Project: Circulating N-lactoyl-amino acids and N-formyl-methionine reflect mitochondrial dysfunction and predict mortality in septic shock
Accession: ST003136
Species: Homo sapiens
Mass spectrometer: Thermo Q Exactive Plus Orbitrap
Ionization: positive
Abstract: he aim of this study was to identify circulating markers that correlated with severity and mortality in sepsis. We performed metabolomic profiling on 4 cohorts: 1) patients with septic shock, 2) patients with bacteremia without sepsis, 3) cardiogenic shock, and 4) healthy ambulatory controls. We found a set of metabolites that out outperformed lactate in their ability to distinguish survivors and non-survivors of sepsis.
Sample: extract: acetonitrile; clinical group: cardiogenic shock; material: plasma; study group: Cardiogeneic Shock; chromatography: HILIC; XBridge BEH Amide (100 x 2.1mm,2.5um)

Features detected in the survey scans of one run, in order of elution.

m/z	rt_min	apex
97.076	1.40	6.8e5
125.071	1.40	3.0e5
97.040	1.40	2.1e5
72.081	1.43	7.5e5
199.169	1.43	6.6e5
279.232	1.45	1.1e6
285.124	1.45	1.0e6
185.115	1.45	8.0e5
279.159	1.45	7.7e5
281.248	1.45	7.7e5
299.258	1.45	5.9e5
167.034	1.45	4.9e5
297.243	1.45	4.6e5
142.123	1.45	4.6e5
96.044	1.45	3.9e5
228.196	1.45	3.6e5
316.285	1.45	3.5e5
91.054	1.45	3.3e5
71.891	1.45	2.9e5
253.216	1.45	2.8e5
118.065	1.45	2.6e5
149.060	1.45	2.6e5
115.075	1.45	2.4e5
141.091	1.45	1.6e5
251.201	1.45	1.5e5
183.078	1.45	1.5e5
110.060	1.45	1.1e5
209.154	1.45	9.6e4
198.128	1.46	1.1e6
374.233	1.46	9.9e5
283.108	1.46	7.9e5
172.133	1.46	7.8e5
284.116	1.46	6.2e5
180.102	1.46	6.1e5
660.010	1.46	6.0e5
446.185	1.46	6.0e5
232.027	1.46	5.8e5
299.139	1.46	4.9e5
295.227	1.46	4.8e5
816.589	1.46	4.7e5
